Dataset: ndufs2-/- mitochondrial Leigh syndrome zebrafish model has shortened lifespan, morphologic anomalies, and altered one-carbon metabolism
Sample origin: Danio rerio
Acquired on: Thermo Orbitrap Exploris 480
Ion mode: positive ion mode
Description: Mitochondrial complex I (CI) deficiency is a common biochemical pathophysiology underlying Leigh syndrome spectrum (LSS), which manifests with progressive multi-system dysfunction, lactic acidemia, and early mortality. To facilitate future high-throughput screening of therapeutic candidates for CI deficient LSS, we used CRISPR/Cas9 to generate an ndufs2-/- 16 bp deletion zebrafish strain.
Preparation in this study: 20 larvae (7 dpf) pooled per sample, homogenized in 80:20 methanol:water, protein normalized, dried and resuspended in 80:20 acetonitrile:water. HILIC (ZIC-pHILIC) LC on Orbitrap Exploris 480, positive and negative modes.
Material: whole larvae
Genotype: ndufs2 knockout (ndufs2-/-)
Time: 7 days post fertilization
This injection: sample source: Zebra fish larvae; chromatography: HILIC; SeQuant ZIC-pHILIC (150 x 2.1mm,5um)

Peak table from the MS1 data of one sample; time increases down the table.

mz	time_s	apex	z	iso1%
194.033	454	2.7e5	-	-
174.076	454	2.4e5	-	-
208.118	454	2.1e5	-	-
333.135	454	1.8e5	-	-
312.117	456	7.1e5	-	-
206.066	456	6.0e5	-	-
122.088	456	5.0e5	-	-
195.123	456	4.0e5	-	-
157.050	456	3.7e5	-	-
158.118	456	2.2e5	-	-
180.077	456	1.9e5	-	-
84.081	456	1.8e5	-	-
176.092	457	1.9e6	-	-
215.070	457	1.6e6	-	-
245.081	457	5.0e5	-	-
274.140	457	4.0e5	-	-
138.066	457	2.2e5	-	-
492.082	457	1.4e5	-	-
310.114	458	1.0e6	-	-
531.122	458	7.0e5	-	-
199.072	458	5.8e5	-	-
163.978	458	5.1e5	-	-
656.137	458	5.0e5	-	-
749.151	458	4.4e5	-	-
1023.109	458	3.7e5	-	-
112.023	458	3.7e5	-	-
292.103	458	3.6e5	-	-
874.166	458	3.2e5	-	-
302.135	458	3.0e5	-	-
215.103	458	2.3e5	-	-
316.157	458	2.2e5	-	-
751.097	460	1.7e6	-	-
747.156	460	1.6e6	-	-
148.004	460	1.5e6	-	-
872.171	460	1.2e6	-	-
997.186	460	1.1e6	1	29
485.072	460	1.0e6	-	-
507.122	460	8.9e5	-	-
167.049	460	8.7e5	-	-
235.042	460	8.5e5	-	-
274.093	460	7.3e5	-	-
1018.154	460	7.0e5	-	-
277.153	460	6.9e5	-	-
127.019	460	6.7e5	-	-
753.092	460	6.1e5	-	-
610.087	460	5.9e5	-	-
775.074	460	5.7e5	-	-
1122.201	460	5.1e5	-	-
185.059	460	5.0e5	-	-
260.172	460	4.9e5	-	-
1001.127	460	4.8e5	-	-
465.100	460	4.5e5	-	-
665.180	460	4.2e5	-	-
632.136	460	3.6e5	-	-
1123.567	460	2.7e5	2	111
789.053	460	2.5e5	-	-
757.151	460	2.5e5	-	-
337.012	460	2.4e5	-	-
414.008	460	2.3e5	-	-
160.108	460	2.2e5	-	-
179.064	460	2.1e5	-	-
906.166	460	2.0e5	-	-
400.030	460	1.6e5	-	-
876.112	461	1.3e6	-	-
503.063	461	1.2e6	-	-
523.049	461	1.1e6	1	48
398.034	461	9.8e5	-	-
1143.168	461	8.6e5	-	-
518.094	461	6.3e5	-	-
539.023	461	6.2e5	-	-
163.978	461	5.1e5	-	-
882.167	461	3.5e5	-	-
247.167	461	2.9e5	-	-
189.087	461	2.8e5	-	-
1039.083	461	2.8e5	-	-
1007.182	461	2.2e5	-	-
1025.105	461	2.1e5	-	-
1164.097	461	1.5e5	-	-
265.086	463	2.0e6	1	10
772.151	463	1.7e6	-	-
897.166	463	1.7e6	-	-
707.708	463	1.5e6	3	94
1022.181	463	1.4e6	-	-
174.088	463	5.1e5	-	-
1147.197	463	4.9e5	-	-
649.132	463	4.2e5	-	-
930.422	463	2.9e5	2	107
1148.124	463	2.8e5	-	-
247.129	463	2.8e5	-	-
169.098	463	1.6e5	-	-
1187.078	463	1.6e5	-	-
773.079	464	1.7e6	-	-
189.124	464	1.3e6	-	-
544.104	464	3.3e5	-	-
1039.163	464	2.9e5	-	-
272.092	464	2.6e5	-	-
648.063	464	1.9e5	-	-
259.130	464	1.8e5	-	-
250.145	464	1.7e5	-	-
157.061	464	1.6e5	-	-
367.151	466	1.4e6	-	-
86.060	466	1.4e6	-	-
914.148	466	7.3e5	-	-
543.176	466	4.7e5	-	-
419.089	466	2.9e5	-	-
294.061	466	2.0e5	-	-
200.059	466	1.6e5	-	-
272.018	466	1.1e5	-	-
171.077	467	1.3e6	-	-
85.048	467	9.4e5	-	-
789.133	467	7.7e5	1	22
385.727	467	7.2e5	2	54
811.114	467	6.0e5	-	-
131.047	467	4.6e5	-	-
936.130	467	4.1e5	-	-
315.116	467	3.9e5	-	-
708.711	467	3.9e5	-	-
1061.144	467	2.8e5	-	-
190.119	467	2.7e5	-	-
304.151	467	2.1e5	-	-
152.032	467	2.0e5	-	-
178.134	467	1.5e5	-	-
84.045	467	1.3e5	-	-
542.069	468	1.5e6	1	24
205.130	468	1.5e6	1	9
264.120	468	8.3e5	-	-
133.061	468	6.7e5	-	-
428.038	468	6.3e5	-	-
233.114	468	5.6e5	-	-
129.066	468	4.7e5	-	-
293.146	468	4.5e5	-	-
151.048	468	4.1e5	-	-
233.167	468	2.3e5	-	-
580.025	468	2.3e5	-	-
331.093	468	1.6e5	-	-
317.104	468	1.6e5	-	-
185.033	470	1.9e6	1	7
258.145	470	1.1e6	1	18
524.059	470	8.5e5	1	21
564.051	470	7.0e5	1	18
175.108	470	4.7e5	-	-
170.058	470	4.4e5	-	-
111.056	470	3.9e5	-	-
168.044	470	3.5e5	-	-
684.204	470	3.2e5	-	-
795.187	470	2.8e5	-	-
549.135	470	1.6e5	-	-
381.080	470	1.5e5	-	-
174.076	470	1.2e5	-	-
686.099	471	1.9e6	1	22
101.071	471	1.8e6	-	-
123.085	471	1.8e6	-	-
123.056	471	1.5e6	1	7
229.119	471	1.3e6	1	16
702.073	471	9.5e5	1	29
169.986	471	4.1e5	-	-
361.184	471	3.4e5	-	-
185.960	471	3.1e5	-	-
130.053	471	3.0e5	-	-
207.015	471	2.9e5	-	-
833.096	471	2.1e5	-	-
812.118	471	1.5e5	-	-
810.135	473	2.0e6	1	22
316.056	473	2.1e5	-	-
628.384	473	1.2e5	-	-
152.049	474	8.7e5	-	-
413.125	474	6.2e5	1	23
178.059	474	6.1e5	-	-
374.132	474	4.7e5	-	-
191.041	474	4.5e5	-	-
105.068	474	2.6e5	-	-
389.179	474	1.7e5	-	-
201.934	474	1.2e5	-	-
832.117	474	1.2e5	-	-
194.033	474	1.1e5	-	-
234.078	474	1.1e5	-	-
101.060	476	5.4e5	-	-
196.047	476	4.8e5	-	-
148.114	476	4.5e5	-	-
100.076	476	4.2e5	-	-
116.034	476	3.8e5	-	-
473.121	476	3.3e5	-	-
146.166	476	2.1e5	-	-
272.172	476	1.8e5	-	-
234.003	476	1.7e5	-	-
102.092	476	1.5e5	-	-
218.029	476	1.4e5	-	-
296.118	476	1.3e5	-	-
203.114	476	1.0e5	-	-
110.071	477	1.7e6	-	-
116.107	477	1.1e6	-	-
105.104	477	8.5e5	-	-
87.055	477	7.3e5	-	-
176.140	477	4.6e5	-	-
178.121	477	3.3e5	-	-
284.125	477	2.9e5	-	-
177.025	477	2.2e5	-	-
158.097	477	1.9e5	-	-
112.112	477	1.4e5	-	-
284.135	477	1.3e5	-	-
